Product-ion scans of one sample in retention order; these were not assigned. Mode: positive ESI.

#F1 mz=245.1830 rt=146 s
mz,intensity
245.183,100
229.145,13
228.132,9
227.133,20
211.126,14
209.117,9
197.116,8
191.104,7
185.119,8
169.123,17
167.109,8
164.117,10
161.101,8
132.103,7
130.087,7
129.070,12
122.067,7
109.061,8
104.047,9
99.042,16
95.044,7
86.095,34

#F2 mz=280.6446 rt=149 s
mz,intensity
279.116,100
263.239,52
263.134,47
263.083,45
261.128,44
234.091,46
231.160,53
231.102,72
219.069,61
211.142,62
209.083,45
204.110,43
203.101,73
185.092,62
177.011,59
169.053,56
151.075,64
151.021,61
146.107,40
120.084,47
110.076,52
95.081,42

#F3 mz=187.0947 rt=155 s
mz,intensity
181.983,22
170.146,23
169.088,20
154.060,10
142.065,8
141.091,32
123.083,100
95.086,84

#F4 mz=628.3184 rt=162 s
mz,intensity
416.221,21
415.218,100
385.235,5
383.171,6
371.205,4
369.190,8
319.164,12
302.133,7
295.112,4
285.128,8
284.124,39
283.151,4
262.169,5
256.131,11
244.138,4
243.135,13
229.154,7
214.118,4
187.067,10
186.123,17
141.099,4
127.087,5

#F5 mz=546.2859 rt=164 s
mz,intensity
546.292,42
431.225,7
415.221,6
403.231,5
377.184,19
376.184,100
344.129,11
302.197,7
300.195,55
286.175,8
279.134,13
268.164,10
262.121,18
261.124,47
244.159,7
234.129,6
233.128,53
229.156,6
211.143,10
183.149,29
171.078,11
116.069,8

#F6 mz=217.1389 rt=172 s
mz,intensity
217.141,100
201.107,4
201.085,3
199.091,9
189.109,9
174.087,4
173.084,28
171.138,3
171.102,5
155.071,15
143.032,3
139.085,3
138.099,3
137.061,6
129.058,6
126.099,3
125.097,5
111.047,7
107.083,6
98.102,3
97.098,7
89.057,4

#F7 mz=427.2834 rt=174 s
mz,intensity
427.288,11
425.277,15
425.237,4
312.192,2
310.215,6
284.125,3
266.188,2
252.131,3
251.128,12
239.087,4
233.118,3
229.156,3
219.098,2
217.151,4
216.141,19
215.139,100
211.143,4
187.096,2
185.163,8
185.133,2
183.153,3
169.142,2

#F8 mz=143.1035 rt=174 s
mz,intensity
143.106,65
126.100,6
126.077,1
125.096,100
125.058,7
120.025,2
108.087,6
98.065,5
97.101,54
97.066,4

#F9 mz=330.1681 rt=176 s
mz,intensity
316.165,11
311.090,4
294.174,3
273.163,3
271.151,3
269.166,6
268.169,25
247.124,4
246.119,8
245.114,100
227.102,11
218.136,5
217.133,25
195.095,3
172.118,5
171.112,16
171.079,5
169.096,9
148.060,19
143.117,7
120.081,4
102.055,13

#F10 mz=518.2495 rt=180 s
mz,intensity
518.253,100
479.317,9
474.179,8
420.191,9
419.185,34
395.197,8
373.183,26
313.168,9
307.112,9
306.108,44
299.148,10
266.131,9
256.088,8
245.116,11
242.102,10
219.090,8
217.122,8
203.068,8
193.090,8
190.091,15
167.105,8
155.075,11

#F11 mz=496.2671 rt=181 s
mz,intensity
479.267,18
478.271,27
417.209,10
380.199,23
379.193,68
352.205,21
351.202,100
328.219,17
301.109,9
297.155,12
279.118,9
269.126,9
267.147,14
267.115,13
266.113,77
255.119,13
238.119,16
235.122,13
184.149,17
183.148,57
181.049,10
169.062,10

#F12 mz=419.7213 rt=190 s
mz,intensity
399.204,6
367.205,1
366.225,3
365.218,13
342.181,2
338.223,2
337.223,8
285.197,2
257.130,2
253.141,2
252.134,4
245.128,9
232.115,3
231.119,9
230.113,100
223.151,2
217.131,10
213.084,5
189.115,2
184.155,2
183.150,8
155.080,6

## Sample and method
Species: Mus musculus
Mass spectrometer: maXis
Preparation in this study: Mouse samples and SA113 culture extracts (EtOAc/CHCl3 or MeOH) analysed by LC-MS on a maXis qTOF instrument.
Group: G3
Data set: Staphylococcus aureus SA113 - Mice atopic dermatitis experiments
